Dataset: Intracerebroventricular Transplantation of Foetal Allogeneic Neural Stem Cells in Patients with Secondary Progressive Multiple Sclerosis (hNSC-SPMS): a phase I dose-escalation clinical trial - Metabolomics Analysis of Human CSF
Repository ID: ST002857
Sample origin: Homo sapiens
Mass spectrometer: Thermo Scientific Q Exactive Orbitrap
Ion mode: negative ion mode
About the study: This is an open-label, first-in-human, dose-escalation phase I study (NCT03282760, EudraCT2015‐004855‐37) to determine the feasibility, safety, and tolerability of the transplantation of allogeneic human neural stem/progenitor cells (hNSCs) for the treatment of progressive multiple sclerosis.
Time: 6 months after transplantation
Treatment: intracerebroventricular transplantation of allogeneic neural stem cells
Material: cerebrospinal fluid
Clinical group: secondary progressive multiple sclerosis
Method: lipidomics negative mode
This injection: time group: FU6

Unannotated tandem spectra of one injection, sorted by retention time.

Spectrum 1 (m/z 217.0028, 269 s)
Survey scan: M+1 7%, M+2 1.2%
MZ;Relative intensity
217.0023;153
174.9915;432
170.8869;15
132.9809;32
61.9869;29
59.0598;10
59.0124;1000

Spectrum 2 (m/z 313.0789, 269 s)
MZ;Relative intensity
309.8987;26
297.0478;28
223.0273;65
140.0277;22
92.9999;115
91.0207;1000
74.9893;109
70.0280;19

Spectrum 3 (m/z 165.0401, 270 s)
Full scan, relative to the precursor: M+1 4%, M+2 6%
MZ;Relative intensity
165.0400;152
150.0087;19
149.0085;1000
92.9999;61
91.0208;46
74.9893;62

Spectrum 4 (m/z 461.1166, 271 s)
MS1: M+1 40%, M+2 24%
MZ;Relative intensity
461.1182;47
445.0855;79
375.0243;36
371.0662;1000
357.0139;34
355.0358;71
339.0037;196
282.9960;81
281.0168;265
264.9845;27
180.1162;21
153.1421;24
151.0177;21
89.0414;994
82.0545;23
76.9137;20
73.0096;21
69.9114;18

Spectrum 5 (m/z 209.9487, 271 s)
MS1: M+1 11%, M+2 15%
MZ;Relative intensity
209.9485;332
61.9869;1000

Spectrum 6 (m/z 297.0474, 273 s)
MZ;Relative intensity
297.0483;1000
281.0168;231
264.9854;346
262.9357;188
214.7608;164
181.9780;189
149.0088;467
120.0719;157
59.0055;146

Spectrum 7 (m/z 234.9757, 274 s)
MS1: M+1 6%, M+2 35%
MZ;Relative intensity
207.9517;68
108.6713;26
82.0624;26
73.7716;37
68.7610;25
59.0124;1000
56.2935;26
53.4233;23
53.2466;23
51.3886;22

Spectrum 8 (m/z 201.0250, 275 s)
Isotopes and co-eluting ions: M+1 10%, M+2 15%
MZ;Relative intensity
201.0249;108
159.0138;57
157.0346;51
59.0124;1000

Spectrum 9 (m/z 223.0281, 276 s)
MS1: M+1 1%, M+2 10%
MZ;Relative intensity
223.0279;1000
206.9962;30
149.0086;30
141.0158;7
92.9999;41
74.9892;40
61.9868;17
59.0124;11

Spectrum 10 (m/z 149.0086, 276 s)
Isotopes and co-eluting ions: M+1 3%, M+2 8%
MZ;Relative intensity
149.0085;1000
93.0001;83
74.9895;66
65.9971;51
65.0131;78

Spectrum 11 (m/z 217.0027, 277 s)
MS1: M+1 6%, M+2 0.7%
MZ;Relative intensity
217.0025;180
174.9916;461
170.8873;13
132.9811;41
61.9869;22
59.0124;1000

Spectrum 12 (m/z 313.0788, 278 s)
MZ;Relative intensity
297.0455;29
276.1777;21
223.0291;37
187.8929;26
178.8537;30
93.0000;148
91.0206;1000
74.9894;105
74.0098;21
72.9065;22

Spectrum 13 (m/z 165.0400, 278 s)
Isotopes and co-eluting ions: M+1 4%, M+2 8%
MZ;Relative intensity
165.0398;156
149.0084;1000
92.9999;59
91.0207;44
74.9892;50

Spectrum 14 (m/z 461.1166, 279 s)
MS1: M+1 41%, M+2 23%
MZ;Relative intensity
461.1177;45
445.0834;99
371.0660;1000
355.0351;58
339.0029;117
282.9960;52
281.0159;248
264.9846;34
223.0286;38
140.0246;17
89.0414;720

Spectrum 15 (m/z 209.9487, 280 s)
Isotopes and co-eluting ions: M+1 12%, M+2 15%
MZ;Relative intensity
209.9483;396
61.9869;1000

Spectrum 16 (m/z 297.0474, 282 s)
MZ;Relative intensity
297.0473;1000
281.0164;209
271.7744;198
264.9857;360
149.0084;854
90.9553;176

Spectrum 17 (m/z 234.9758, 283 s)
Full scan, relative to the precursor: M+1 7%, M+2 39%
MZ;Relative intensity
207.9522;83
72.8893;20
70.9365;19
63.9652;16
59.0124;1000

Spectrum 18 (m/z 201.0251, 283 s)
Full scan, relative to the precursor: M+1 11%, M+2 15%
MZ;Relative intensity
201.0248;120
159.0140;62
157.0346;52
59.0124;1000

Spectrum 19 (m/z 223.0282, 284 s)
MZ;Relative intensity
223.0279;1000
206.9967;32
149.0085;33
141.0157;6
92.9998;27
74.9893;42
59.0124;26

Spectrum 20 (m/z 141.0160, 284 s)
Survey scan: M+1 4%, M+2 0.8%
MZ;Relative intensity
99.0049;21
59.0124;1000

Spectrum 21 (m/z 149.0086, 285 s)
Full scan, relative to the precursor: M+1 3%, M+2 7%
MZ;Relative intensity
149.0085;1000
92.9999;63
85.1092;29
77.9141;27
74.9895;57
65.9971;44
65.0133;31

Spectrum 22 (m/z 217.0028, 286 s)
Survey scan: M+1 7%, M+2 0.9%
MZ;Relative intensity
217.0033;179
174.9917;443
152.8593;46
67.9192;37
59.0124;1000
55.9538;41

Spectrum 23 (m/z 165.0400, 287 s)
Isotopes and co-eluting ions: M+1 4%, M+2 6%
MZ;Relative intensity
165.0400;151
150.0084;17
149.0085;1000
92.9999;73
91.0206;37
74.9893;55

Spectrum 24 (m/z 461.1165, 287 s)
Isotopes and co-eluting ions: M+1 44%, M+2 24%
MZ;Relative intensity
461.1162;30
445.0845;105
375.0252;22
373.0454;17
371.0660;1000
357.0136;16
355.0358;61
339.0028;141
300.0233;13
299.0245;20
282.9954;54
281.0161;302
265.7051;15
264.9861;24
248.9263;14
223.0283;31
154.1350;13
89.0414;830
88.9256;12

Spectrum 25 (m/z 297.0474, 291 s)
MZ;Relative intensity
297.0466;1000
281.0155;293
276.3144;169
264.9866;289
243.8215;158
194.8754;151
149.0088;814
143.1074;145
135.0520;136
131.0217;131
110.1189;149
91.1137;130
76.9645;124
63.0305;121

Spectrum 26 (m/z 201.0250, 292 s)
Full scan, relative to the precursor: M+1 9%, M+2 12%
MZ;Relative intensity
201.0255;99
159.8925;48
159.0141;53
158.8926;51
157.9145;22
157.0348;40
84.0617;20
69.0023;21
59.0124;1000

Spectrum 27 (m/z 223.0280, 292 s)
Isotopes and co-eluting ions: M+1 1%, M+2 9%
MZ;Relative intensity
223.0279;1000
206.9968;17
149.0086;37
93.0000;35
74.9893;44
59.0124;8

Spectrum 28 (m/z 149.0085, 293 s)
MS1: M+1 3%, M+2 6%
MZ;Relative intensity
149.0084;1000
107.0600;34
93.0001;92
65.0130;41
63.9023;25

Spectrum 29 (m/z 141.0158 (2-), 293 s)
MZ;Relative intensity
99.0051;18
59.0124;1000

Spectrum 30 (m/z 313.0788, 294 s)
MZ;Relative intensity
223.0283;51
147.0006;22
130.8505;24
122.0822;24
112.0968;22
93.0000;181
91.0207;1000
78.0491;20
74.9893;121
59.9657;22
55.9797;17

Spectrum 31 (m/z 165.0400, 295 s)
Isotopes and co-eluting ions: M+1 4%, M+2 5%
MZ;Relative intensity
165.0401;166
150.0085;17
149.0085;1000
93.0000;64
91.0206;42
74.9893;51

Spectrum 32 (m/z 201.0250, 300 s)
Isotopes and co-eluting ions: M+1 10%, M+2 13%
MZ;Relative intensity
201.0249;105
176.9949;22
159.8922;35
159.0140;53
158.8919;54
157.0345;52
117.8855;21
64.8893;25
59.0124;1000
